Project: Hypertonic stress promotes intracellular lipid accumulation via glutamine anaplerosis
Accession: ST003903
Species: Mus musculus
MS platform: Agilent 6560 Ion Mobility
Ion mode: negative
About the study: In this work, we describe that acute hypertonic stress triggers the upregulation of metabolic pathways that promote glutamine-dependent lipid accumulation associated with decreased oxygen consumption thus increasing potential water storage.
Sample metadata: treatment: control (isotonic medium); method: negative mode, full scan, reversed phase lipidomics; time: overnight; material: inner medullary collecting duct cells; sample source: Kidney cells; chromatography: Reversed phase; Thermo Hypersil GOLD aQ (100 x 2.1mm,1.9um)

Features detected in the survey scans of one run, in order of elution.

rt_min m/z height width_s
16.08 239.059 1.3e4 4
16.08 1687.364 1.1e4 7
16.08 1030.785 1.0e4 6
16.08 854.659 8.7e3 4
16.10 745.741 1.1e4 22
16.10 757.744 1.1e4 7
16.12 415.012 1.1e4 4
16.17 896.642 9.6e3 4
16.20 848.808 1.0e4 20
16.20 866.665 9.5e3 13
16.20 214.997 8.3e3 8
16.20 862.822 8.2e3 6
16.22 761.761 1.7e4 16
16.22 361.007 1.1e4 8
16.22 833.612 1.0e4 40
16.23 591.607 1.4e4 24
16.23 985.748 1.1e4 4
16.23 254.995 1.0e4 11
16.25 264.991 9.3e3 5
16.27 832.607 2.0e4 69
16.27 887.841 1.6e4 29
16.27 873.826 9.3e3 14
16.28 483.019 1.5e4 65
16.28 773.773 1.4e4 24
16.30 680.655 1.9e4 5
16.30 319.001 1.7e4 7
16.30 1014.787 1.3e4 13
16.32 317.003 1.4e4 67
16.32 254.988 1.3e4 12
16.32 369.034 9.7e3 7
16.32 252.991 9.3e3 6
16.32 215.093 8.3e3 8
16.33 483.011 1.5e4 9
16.33 483.044 1.0e4 9
16.33 1055.070 8.6e3 9
16.35 803.781 1.7e4 16
16.35 962.758 1.2e4 5
16.35 663.630 8.4e3 17
16.37 241.007 1.5e4 113
16.38 235.000 9.0e3 24
16.38 329.161 8.3e3 17
16.38 199.000 7.8e3 13
16.40 295.000 1.3e4 30
16.42 313.239 8.7e3 7
16.43 337.008 1.4e4 23
16.43 857.831 7.7e3 5
16.45 805.579 9.9e3 58
16.47 245.002 1.5e4 57
16.47 812.654 1.3e4 6
16.47 266.988 1.1e4 12
16.48 968.768 8.5e3 4
16.50 231.004 1.5e4 192
16.50 631.026 1.3e4 44
16.50 216.992 1.2e4 127
16.50 990.787 1.1e4 21
16.50 1037.787 9.7e3 6
16.50 243.160 8.8e3 45
16.50 1149.072 8.6e3 10
16.50 1159.074 8.6e3 69
16.52 875.842 2.3e4 18
16.52 286.999 1.7e4 79
16.52 242.991 1.6e4 7
16.52 1006.784 1.4e4 26
16.52 369.034 1.2e4 38
16.52 255.002 1.1e4 9
16.52 1097.071 8.3e3 18
16.53 1061.066 1.0e4 400
16.53 802.561 8.4e3 28
16.53 1099.072 8.1e3 26
16.53 1151.071 8.0e3 12
16.55 427.016 1.7e4 255
16.55 1032.798 9.8e3 5
16.55 243.005 9.6e3 8
16.55 1135.074 8.6e3 388
16.55 1179.076 8.5e3 15
16.57 964.773 1.9e4 12
16.57 379.009 1.6e4 211
16.57 871.846 1.2e4 9
16.57 185.082 8.8e3 11
16.58 451.017 1.7e4 166
16.58 242.988 1.4e4 8
16.58 895.054 1.2e4 441
16.58 1023.066 1.0e4 405
16.58 873.853 9.9e3 8
16.60 401.009 2.0e4 62
16.60 317.003 1.8e4 376
16.60 531.015 1.6e4 123
16.60 297.002 1.4e4 280
16.60 305.005 1.3e4 14
16.60 337.027 1.3e4 16
16.60 1065.810 1.1e4 6
16.60 185.028 9.4e3 60
16.60 1149.071 8.5e3 39
16.60 166.994 7.8e3 9
16.62 477.020 1.6e4 447
16.62 337.000 1.6e4 16
16.62 755.045 1.2e4 90
16.62 260.999 1.1e4 23
16.62 1013.779 1.1e4 4
16.62 969.061 1.1e4 434
16.62 267.005 1.1e4 17
16.62 973.061 1.1e4 441
16.62 178.995 8.8e3 24
16.62 1125.074 8.5e3 39
16.63 271.001 1.1e4 38
16.63 285.207 9.4e3 24
16.63 966.786 8.9e3 6
16.63 1175.073 8.5e3 23
16.63 1167.076 7.9e3 4
16.65 1244.920 1.5e4 124
16.65 327.002 1.3e4 50
16.65 212.998 9.6e3 30
16.65 1081.070 8.8e3 31
16.65 1157.075 8.2e3 20
16.67 940.770 2.0e4 12
16.67 465.018 1.8e4 449
16.67 242.991 1.7e4 13
16.67 513.022 1.6e4 447
16.67 485.018 1.5e4 456
16.67 305.020 1.3e4 63
16.67 235.000 1.0e4 50
16.67 787.789 1.0e4 7
16.67 1394.914 8.9e3 13
16.68 367.009 1.6e4 105
16.68 707.040 1.5e4 161
16.68 913.058 1.2e4 450
16.68 1003.063 1.1e4 443
16.70 1008.799 2.3e4 11
16.70 763.044 1.3e4 448
16.70 1193.079 7.7e3 5
16.72 623.033 1.6e4 448
16.72 999.063 1.1e4 438
16.72 199.000 8.3e3 10
16.73 244.986 1.9e4 57
16.73 286.994 1.6e4 7
16.73 375.006 1.4e4 115
16.73 521.023 1.4e4 450
16.73 240.991 1.0e4 13
16.73 232.985 9.9e3 42
16.73 1077.068 9.8e3 389
16.73 1177.073 9.2e3 30
16.75 417.013 1.6e4 449
16.75 665.036 1.5e4 446
16.75 719.041 1.4e4 443
16.75 865.053 1.3e4 451
16.77 345.004 1.6e4 75
16.77 741.041 1.4e4 450
16.77 292.998 1.2e4 106
16.77 1185.080 7.8e3 26
16.78 431.004 1.7e4 149
16.78 619.639 1.5e4 28
16.78 212.998 1.1e4 35
16.78 214.996 1.1e4 56
16.78 644.962 9.7e3 34
16.78 1079.069 9.4e3 385
16.78 929.887 9.3e3 15
16.78 1147.074 9.1e3 381
16.78 1189.078 8.6e3 71
16.80 286.999 1.9e4 362
16.80 1344.910 1.3e4 41
16.80 1035.066 9.7e3 440
16.82 673.037 1.4e4 452
16.82 263.003 1.3e4 81
16.82 893.056 1.2e4 491
16.82 1369.915 1.0e4 13
16.82 265.009 9.9e3 11
16.82 1343.900 9.5e3 8
16.82 215.092 9.5e3 20
16.83 545.021 1.5e4 124
16.83 1294.916 1.4e4 144
16.83 603.031 1.4e4 448
16.83 209.003 1.2e4 172
16.83 219.004 1.1e4 43
16.83 218.988 1.1e4 41
16.83 1155.075 8.5e3 9
16.85 294.998 1.4e4 12
16.85 681.035 1.4e4 446
16.85 827.049 1.3e4 449
16.85 1071.070 1.0e4 397
16.86 765.045 1.4e4 451
16.86 851.052 1.4e4 451
16.86 266.998 1.1e4 13
16.86 220.985 1.1e4 103
16.86 1395.928 1.0e4 23
16.86 229.007 9.4e3 34
16.86 1121.073 9.1e3 361
16.86 205.007 8.2e3 5
16.86 1183.080 7.9e3 15
16.88 280.995 2.1e4 117
16.88 399.012 1.6e4 119
16.88 717.042 1.3e4 448
16.88 252.991 1.1e4 71
16.88 644.961 1.0e4 26
16.88 1091.069 9.9e3 378
16.88 1133.073 9.3e3 387
16.90 487.020 1.9e4 446
16.90 385.011 1.5e4 77
16.90 361.009 1.5e4 52
16.90 409.011 1.3e4 36
16.90 871.053 1.3e4 451
